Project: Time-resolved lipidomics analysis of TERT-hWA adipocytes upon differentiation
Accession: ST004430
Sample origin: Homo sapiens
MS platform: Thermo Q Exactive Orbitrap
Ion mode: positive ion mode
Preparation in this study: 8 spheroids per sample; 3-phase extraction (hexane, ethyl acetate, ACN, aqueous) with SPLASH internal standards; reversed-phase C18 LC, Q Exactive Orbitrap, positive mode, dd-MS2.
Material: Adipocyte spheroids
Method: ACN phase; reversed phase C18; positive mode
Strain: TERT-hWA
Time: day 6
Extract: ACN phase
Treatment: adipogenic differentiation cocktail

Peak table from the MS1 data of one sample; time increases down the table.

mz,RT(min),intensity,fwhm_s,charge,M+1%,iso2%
283.1523,9.77,4.6e4,265,-,-,-
259.1523,9.77,3.4e4,24,-,-,-
748.5271,9.82,1.3e5,19,1,39,-
818.5865,9.82,5.5e4,14,-,-,-
781.6434,9.82,4.5e4,29,-,-,-
369.1888,9.82,4.3e4,171,-,-,-
422.3845,9.82,3.7e4,30,-,-,-
480.1576,9.82,3.3e4,22,-,-,-
964.5896,9.86,7.6e4,22,-,-,-
759.6268,9.86,6.5e4,16,-,-,-
898.5531,9.86,5.6e4,14,-,-,-
776.6049,9.86,5.4e4,11,-,-,-
562.4835,9.86,3.9e4,19,-,-,-
332.2432,9.86,3.9e4,35,-,-,-
311.1844,9.86,3.6e4,64,-,-,-
312.2299,9.86,3.4e4,30,-,-,-
732.6218,9.91,1.3e5,25,1,41,-
732.5000,9.91,9.7e4,27,-,-,-
770.5096,9.91,9.1e4,22,1,58,-
896.6034,9.91,9.1e4,22,1,58,-
793.5456,9.91,7.9e4,19,-,-,-
890.5095,9.91,7.5e4,25,-,-,-
757.5846,9.91,6.8e4,11,-,-,-
758.4972,9.91,5.9e4,19,-,-,-
872.5372,9.91,5.4e4,14,-,-,-
792.5894,9.91,5.2e4,14,-,-,-
812.4929,9.91,5.0e4,22,-,-,-
732.6415,9.91,4.4e4,19,-,-,-
399.2504,9.91,3.7e4,46,-,-,-
758.5135,9.91,3.7e4,19,-,-,-
1032.5777,9.91,3.6e4,16,-,-,-
326.2537,9.91,3.4e4,27,-,-,-
297.1684,9.91,3.0e4,22,-,-,-
796.5068,9.95,6.4e4,14,-,-,-
517.4259,9.95,4.8e4,35,-,-,-
337.2349,9.95,3.8e4,174,-,-,-
958.4989,9.95,3.5e4,14,-,-,-
738.5040,10.00,8.0e4,14,-,-,-
792.5526,10.00,6.8e4,19,-,-,-
539.4075,10.00,5.0e4,25,-,-,-
702.5381,10.00,4.4e4,59,-,-,-
373.0692,10.00,3.7e4,14,-,-,-
344.2066,10.00,3.7e4,16,-,-,-
360.2380,10.04,4.2e4,244,-,-,-
712.4891,10.09,1.3e5,14,1,43,-
734.4727,10.09,6.1e4,11,-,-,-
729.5916,10.09,5.5e4,22,-,-,-
306.1914,10.09,4.5e4,273,-,-,-
414.3128,10.09,3.9e4,110,-,-,-
320.2433,10.09,3.8e4,110,-,-,-
309.2831,10.09,3.7e4,25,-,-,-
332.9990,10.09,3.7e4,27,-,-,-
297.1309,10.09,3.5e4,41,-,-,-
330.2638,10.13,4.5e4,75,-,-,-
560.4233,10.13,4.2e4,107,-,-,-
276.1807,10.13,4.0e4,86,-,-,-
283.1903,10.13,3.3e4,16,-,-,-
328.2481,10.13,3.2e4,16,-,-,-
641.8377,10.18,4.6e4,24,-,-,-
390.2491,10.18,3.9e4,265,-,-,-
290.1962,10.23,7.7e4,1819,-,-,-
329.1574,10.23,5.8e4,311,-,-,-
391.1076,10.23,4.5e4,233,-,-,-
420.2601,10.23,4.0e4,308,-,-,-
698.7922,10.23,3.7e4,25,-,-,-
316.1752,10.23,3.4e4,19,-,-,-
259.1519,10.23,3.2e4,11,-,-,-
299.2583,10.27,4.4e4,238,-,-,-
774.5434,10.27,4.3e4,11,-,-,-
258.1701,10.27,3.5e4,22,-,-,-
292.8635,10.27,3.1e4,19,-,-,-
796.5858,10.31,6.9e4,41,-,-,-
299.1469,10.31,5.3e4,314,-,-,-
748.5277,10.36,1.4e5,13,1,52,-
302.2326,10.36,4.1e4,35,-,-,-
276.2172,10.36,3.8e4,279,-,-,-
685.5515,10.41,1.4e5,60,1,51,-
341.1574,10.41,5.1e4,289,-,-,-
591.4007,10.41,4.0e4,13,-,-,-
283.2258,10.41,3.9e4,38,-,-,-
706.5897,10.45,1.3e5,19,-,-,-
742.5372,10.45,1.2e5,41,-,-,-
778.0714,10.45,7.8e4,11,-,-,-
553.4223,10.45,7.6e4,38,-,-,-
912.0690,10.45,6.0e4,13,-,-,-
252.1806,10.45,3.7e4,19,-,-,-
842.5769,10.49,1.5e5,19,-,-,-
1047.5481,10.49,1.5e5,24,1,67,-
753.5018,10.49,1.5e5,22,-,-,-
1151.8955,10.49,1.5e5,11,2,90,-
901.5424,10.49,1.2e5,27,1,45,-
794.5682,10.49,9.2e4,22,-,-,-
765.0652,10.49,7.9e4,13,2,116,-
739.2280,10.49,7.6e4,22,-,-,-
562.5412,10.49,6.3e4,13,-,-,-
832.5837,10.49,6.1e4,43,-,-,-
793.5947,10.49,5.9e4,19,-,-,-
768.2060,10.49,5.9e4,13,-,-,-
352.2333,10.49,4.7e4,308,-,-,-
283.1750,10.49,3.9e4,30,-,-,-
810.0879,10.54,1.5e5,16,-,-,-
877.5755,10.54,1.1e5,11,2,63,-
764.1008,10.54,1.0e5,16,-,-,-
969.5300,10.54,9.6e4,24,1,60,-
1115.5319,10.54,9.4e4,30,1,68,-
873.5674,10.54,9.2e4,16,-,-,-
531.4412,10.54,9.0e4,41,-,-,-
490.4259,10.54,8.7e4,19,-,-,-
1037.5186,10.54,7.3e4,27,-,-,-
325.1626,10.54,4.2e4,204,-,-,-
404.2642,10.54,3.8e4,54,-,-,-
324.2743,10.54,3.8e4,21,-,-,-
768.5492,10.58,1.4e5,24,1,52,-
835.2165,10.58,1.1e5,11,3,126,-
492.4421,10.58,1.1e5,16,-,-,-
895.5469,10.58,8.3e4,27,-,-,-
859.5604,10.58,7.8e4,16,-,-,-
705.2374,10.58,6.7e4,13,-,-,-
480.3534,10.58,5.0e4,46,-,-,-
303.2895,10.58,4.9e4,236,-,-,-
945.5623,10.58,4.6e4,13,-,-,-
1105.5047,10.58,4.2e4,16,-,-,-
326.2687,10.58,4.1e4,32,-,-,-
690.5438,10.63,6.3e4,30,-,-,-
320.2429,10.63,5.2e4,16,-,-,-
710.5603,10.67,9.3e4,11,-,-,-
576.4992,10.67,6.6e4,35,-,-,-
455.3137,10.67,4.1e4,41,-,-,-
812.5416,10.72,1.1e5,22,-,-,-
700.5272,10.72,8.7e4,27,-,-,-
393.2881,10.72,8.1e4,46,-,-,-
389.3462,10.72,4.9e4,162,-,-,-
259.1522,10.72,4.4e4,35,-,-,-
257.0995,10.72,4.3e4,16,-,-,-
746.5092,10.77,1.5e5,16,1,41,-
772.5268,10.77,9.5e4,19,-,-,-
768.4904,10.77,6.8e4,14,-,-,-
572.4890,10.77,6.6e4,11,-,-,-
792.6069,10.81,1.5e5,14,-,-,-
824.5224,10.81,1.1e5,14,-,-,-
777.5664,10.81,1.1e5,19,-,-,-
675.5163,10.81,6.4e4,11,-,-,-
381.3404,10.81,6.3e4,27,-,-,-
767.6277,10.81,5.9e4,22,-,-,-
388.2545,10.81,5.4e4,228,-,-,-
276.1805,10.81,4.4e4,22,-,-,-
752.7909,10.81,3.9e4,24,-,-,-
708.5633,10.86,1.5e5,14,-,-,-
663.5010,10.86,1.3e5,11,-,-,-
745.4934,10.86,1.3e5,11,-,-,-
796.5265,10.86,9.9e4,11,-,-,-
798.6004,10.86,6.1e4,52,-,-,-
580.4942,10.90,6.1e4,16,-,-,-
585.4495,10.95,9.3e4,22,1,50,-
742.5742,10.95,7.6e4,52,-,-,-
608.5257,10.95,7.5e4,19,-,-,-
668.6194,10.95,6.8e4,32,-,-,-
489.3945,10.95,5.6e4,14,-,-,-
462.1469,10.95,5.4e4,172,-,-,-
692.5586,10.95,4.7e4,27,-,-,-
252.1810,10.95,4.0e4,35,-,-,-
718.5734,10.99,1.3e5,38,1,48,-
270.3157,10.99,5.5e4,24,-,-,-
408.9180,10.99,3.4e4,24,-,-,-
359.2542,11.08,4.8e4,285,-,-,-
792.5541,11.13,5.6e4,11,-,-,-
557.4456,11.13,4.2e4,159,-,-,-
342.3005,11.13,4.0e4,191,-,-,-
384.3475,11.17,3.8e4,43,-,-,-
260.1940,11.17,3.3e4,19,-,-,-
518.5154,11.22,7.9e4,19,-,-,-
576.5568,11.22,4.5e4,16,-,-,-
348.2384,11.22,3.9e4,14,-,-,-
560.4717,11.26,1.1e5,13,-,-,-
318.2278,11.26,5.8e4,849,-,-,-
876.5704,11.31,1.0e5,27,1,61,-
760.5146,11.31,8.6e4,29,-,-,-
760.5290,11.31,7.8e4,24,-,-,-
553.3702,11.31,6.0e4,11,-,-,-
350.2176,11.31,5.0e4,719,-,-,-
560.4243,11.31,3.9e4,19,-,-,-
766.5364,11.35,9.8e4,19,1,42,-
918.5436,11.35,5.7e4,21,-,-,-
257.0999,11.35,3.4e4,35,-,-,-
836.6162,11.40,1.5e5,57,1,56,-
832.5839,11.40,5.9e4,21,-,-,-
330.2640,11.40,4.4e4,19,-,-,-
283.1154,11.40,4.0e4,19,-,-,-
740.5222,11.44,1.3e5,16,1,46,-
453.3259,11.44,1.1e5,1902,-,-,-
448.2913,11.44,6.4e4,338,-,-,-
762.5022,11.44,5.2e4,13,-,-,-
824.5373,11.44,5.1e4,21,-,-,-
726.5438,11.44,5.1e4,13,-,-,-
406.3295,11.44,3.9e4,59,-,-,-
415.1859,11.49,4.4e4,159,-,-,-
790.5334,11.53,7.6e4,11,-,-,-
692.5232,11.53,5.1e4,11,-,-,-
513.3715,11.53,5.1e4,118,-,-,-
360.3112,11.53,4.1e4,97,-,-,-
330.1702,11.53,3.9e4,43,-,-,-
316.2485,11.53,3.8e4,65,-,-,-
408.3108,11.53,3.7e4,48,-,-,-
327.3818,11.53,3.2e4,21,-,-,-
352.2335,11.57,4.9e4,70,-,-,-
332.0058,11.57,3.4e4,16,-,-,-
778.5736,11.62,4.9e4,13,-,-,-
276.2172,11.66,4.9e4,57,-,-,-
316.1756,11.66,4.0e4,38,-,-,-
909.2401,11.71,6.7e4,11,-,-,-
336.2383,11.71,3.9e4,59,-,-,-
409.2341,11.75,3.5e4,16,-,-,-
776.5596,11.80,7.9e4,14,-,-,-
726.5442,11.80,6.9e4,11,-,-,-
404.2649,11.84,3.8e4,32,-,-,-
468.8155,11.84,3.7e4,35,-,-,-
344.2070,11.84,3.3e4,43,-,-,-
949.7946,11.89,9.5e4,13,-,-,-
537.4935,11.89,9.2e4,13,-,-,-
559.4729,11.89,5.3e4,11,-,-,-
284.1861,11.89,4.7e4,274,-,-,-
260.1939,11.89,3.9e4,27,-,-,-
596.6099,11.93,9.9e4,13,-,-,-
838.6326,11.93,6.4e4,67,-,-,-
420.2601,11.93,4.2e4,173,-,-,-
326.2541,11.93,4.2e4,35,-,-,-
315.1784,11.93,4.1e4,76,-,-,-
390.2491,11.93,4.0e4,75,-,-,-
536.8032,11.93,3.6e4,30,-,-,-
563.8220,11.93,3.5e4,24,-,-,-
800.6170,11.98,1.2e5,38,1,45,-
748.5856,11.98,1.0e5,56,1,50,-
532.5309,11.98,8.4e4,22,-,-,-
400.8281,11.98,3.6e4,27,-,-,-
309.2835,12.02,4.2e4,100,-,-,-
320.2434,12.02,3.7e4,22,-,-,-
402.8249,12.02,3.6e4,35,-,-,-
294.2642,12.02,3.4e4,94,-,-,-
252.1810,12.02,3.4e4,27,-,-,-
728.5594,12.07,7.2e4,16,-,-,-
630.8053,12.07,5.3e4,236,-,-,-
271.2270,12.07,4.0e4,43,-,-,-
383.1689,12.07,3.6e4,54,-,-,-
708.8205,12.11,5.5e4,244,-,-,-
474.4889,12.16,5.8e4,16,-,-,-
770.6060,12.16,5.5e4,32,-,-,-
724.5258,12.16,4.5e4,11,-,-,-
774.5442,12.20,1.1e5,13,-,-,-
778.5751,12.20,9.8e4,16,-,-,-
796.5245,12.20,5.6e4,13,-,-,-
770.5693,12.20,4.7e4,16,-,-,-
312.2528,12.20,4.7e4,75,-,-,-
286.2743,12.20,4.2e4,137,-,-,-
281.1363,12.20,4.0e4,92,-,-,-
305.2525,12.20,3.8e4,35,-,-,-
724.4896,12.25,1.1e5,11,-,-,-
456.2303,12.25,5.5e4,670,-,-,-
352.2481,12.25,4.2e4,83,-,-,-
562.8181,12.29,6.2e4,333,-,-,-
431.2391,12.29,3.8e4,27,-,-,-
399.2503,12.29,3.8e4,70,-,-,-
348.2385,12.29,3.4e4,24,-,-,-
718.5752,12.34,1.1e5,49,1,47,-
641.5125,12.34,1.1e5,13,-,-,-
636.5573,12.34,9.5e4,16,-,-,-
635.8799,12.38,4.3e4,244,-,-,-
444.2870,12.38,3.4e4,24,-,-,-
772.6219,12.42,5.5e4,43,-,-,-
610.5415,12.42,5.3e4,11,-,-,-
297.1313,12.42,3.9e4,116,-,-,-
615.4906,12.47,7.9e4,100,-,-,-
427.8473,12.47,3.9e4,19,-,-,-
366.2643,12.47,3.5e4,24,-,-,-
255.1211,12.47,3.4e4,43,-,-,-
346.0321,12.51,3.4e4,54,-,-,-
770.5697,12.56,6.4e4,11,-,-,-
335.1749,12.56,3.7e4,27,-,-,-
295.1156,12.60,5.3e4,129,-,-,-
400.8281,12.60,3.7e4,24,-,-,-
536.8035,12.60,3.5e4,27,-,-,-
468.8157,12.60,3.3e4,27,-,-,-
309.1676,12.65,4.1e4,108,-,-,-
311.1844,12.65,3.9e4,43,-,-,-
402.8249,12.65,3.9e4,30,-,-,-
796.6214,12.70,4.1e4,19,-,-,-
551.5522,12.74,6.0e4,11,-,-,-
373.0697,12.74,4.2e4,30,-,-,-
316.2485,12.74,3.7e4,33,-,-,-
367.1732,12.74,3.7e4,62,-,-,-
830.8088,12.74,3.5e4,19,-,-,-
480.1583,12.74,3.3e4,38,-,-,-
293.1363,12.74,3.3e4,22,-,-,-
305.2452,12.74,3.3e4,38,-,-,-
720.5906,12.79,1.1e5,49,1,43,-
610.5409,12.83,9.6e4,11,-,-,-
606.7878,12.83,3.6e4,22,-,-,-
320.2434,12.83,3.3e4,57,-,-,-
754.5767,12.88,4.6e4,16,-,-,-
257.0998,12.88,4.2e4,94,-,-,-
450.3217,12.88,4.0e4,38,-,-,-
840.6480,12.88,3.7e4,22,-,-,-
768.5524,12.92,7.1e4,14,-,-,-
269.0745,12.92,5.2e4,132,-,-,-
810.5993,13.01,1.0e5,43,1,57,-
488.5042,13.01,7.5e4,22,-,-,-
276.1194,13.01,4.8e4,327,-,-,-
476.9054,13.06,4.6e4,116,-,-,-
388.2545,13.06,4.2e4,75,-,-,-
427.8472,13.06,4.1e4,24,-,-,-
404.2646,13.06,3.9e4,32,-,-,-
252.1809,13.06,3.3e4,24,-,-,-
548.4701,13.10,8.0e4,13,-,-,-
590.5519,13.10,7.2e4,13,-,-,-
346.0098,13.10,3.3e4,27,-,-,-
419.3521,13.15,1.1e5,16,-,-,-
492.4415,13.15,5.5e4,13,-,-,-
759.6383,13.15,4.8e4,29,-,-,-
260.1939,13.15,3.9e4,24,-,-,-
332.9994,13.15,3.8e4,78,-,-,-
943.7369,13.19,9.7e4,21,1,74,-
785.6533,13.19,9.4e4,43,1,51,-
830.8085,13.19,4.1e4,32,-,-,-
489.8766,13.19,3.8e4,32,-,-,-
375.0668,13.19,3.4e4,27,-,-,-
393.2878,13.24,4.8e4,13,-,-,-
399.2502,13.24,4.0e4,35,-,-,-
640.8344,13.28,6.2e4,303,-,-,-
470.2460,13.28,3.7e4,27,-,-,-
335.1747,13.33,4.9e4,89,-,-,-
285.2426,13.33,4.1e4,54,-,-,-
271.1898,13.33,3.7e4,75,-,-,-
468.8154,13.33,3.7e4,59,-,-,-
845.7998,13.37,3.9e4,46,-,-,-
582.8629,13.37,3.6e4,100,-,-,-
799.6694,13.41,6.5e4,32,-,-,-
470.8124,13.41,4.2e4,94,-,-,-
330.2640,13.41,4.0e4,76,-,-,-
274.1711,13.41,3.8e4,40,-,-,-
296.2434,13.46,3.6e4,13,-,-,-
601.4717,13.46,3.4e4,21,-,-,-
652.6724,13.50,1.4e5,16,1,58,-
596.6097,13.50,9.7e4,19,-,-,-
624.6413,13.50,5.5e4,19,-,-,-
639.6596,13.50,5.4e4,11,-,-,-
536.8032,13.50,3.9e4,13,-,-,-
322.2953,13.55,3.6e4,38,-,-,-
326.2687,13.59,4.3e4,84,-,-,-
407.2820,13.59,4.0e4,48,-,-,-
255.1211,13.59,3.5e4,16,-,-,-
730.5748,13.64,1.0e5,24,1,51,-
612.5570,13.64,9.8e4,14,-,-,-
336.2382,13.64,3.8e4,48,-,-,-
379.2527,13.64,3.7e4,24,-,-,-
276.2173,13.68,4.9e4,166,-,-,-
476.9054,13.68,4.3e4,29,-,-,-
312.2527,13.68,4.1e4,38,-,-,-
591.4965,13.73,1.0e5,13,-,-,-
273.1389,13.73,3.8e4,48,-,-,-
389.3463,13.77,4.8e4,80,-,-,-
373.0697,13.77,3.7e4,46,-,-,-
727.2879,13.82,1.5e5,13,1,66,-
439.8723,13.82,4.1e4,48,-,-,-
283.1754,13.82,3.6e4,35,-,-,-
344.2069,13.82,3.4e4,19,-,-,-
672.5263,13.86,4.3e4,27,-,-,-
830.8088,13.86,4.2e4,11,-,-,-
415.1856,13.86,3.9e4,21,-,-,-
421.8888,13.91,3.9e4,32,-,-,-
470.2462,13.91,3.8e4,16,-,-,-
538.8004,13.91,3.7e4,29,-,-,-
406.3294,13.91,3.6e4,21,-,-,-
328.2484,13.91,3.6e4,37,-,-,-
575.4919,13.91,3.5e4,21,-,-,-
470.8127,14.00,4.0e4,43,-,-,-
495.8344,14.00,3.5e4,21,-,-,-
431.2384,14.04,4.7e4,144,-,-,-
397.1838,14.04,4.1e4,94,-,-,-
300.1137,14.04,3.6e4,21,-,-,-
294.2642,14.08,3.6e4,27,-,-,-
797.6273,14.13,8.3e4,24,1,46,-
792.6723,14.13,5.8e4,19,-,-,-
400.8281,14.13,3.8e4,56,-,-,-
855.8291,14.17,3.7e4,35,-,-,-
271.2271,14.17,3.6e4,29,-,-,-
420.2602,14.22,4.6e4,24,-,-,-
750.5600,14.22,3.5e4,13,-,-,-
835.6675,14.26,4.2e4,35,-,-,-
402.8251,14.26,3.9e4,45,-,-,-
628.1941,14.31,3.9e4,37,-,-,-
698.7922,14.35,3.9e4,35,-,-,-
845.8002,14.39,4.3e4,94,-,-,-
429.3193,14.39,3.7e4,24,-,-,-
462.1471,14.44,5.5e4,174,-,-,-
702.4134,14.44,4.4e4,16,-,-,-
312.2528,14.44,4.0e4,21,-,-,-
420.9684,14.44,4.0e4,27,-,-,-
555.1773,14.44,3.6e4,45,-,-,-
409.2722,14.48,5.1e4,375,-,-,-
470.2464,14.48,4.3e4,35,-,-,-
393.2876,14.48,4.0e4,24,-,-,-
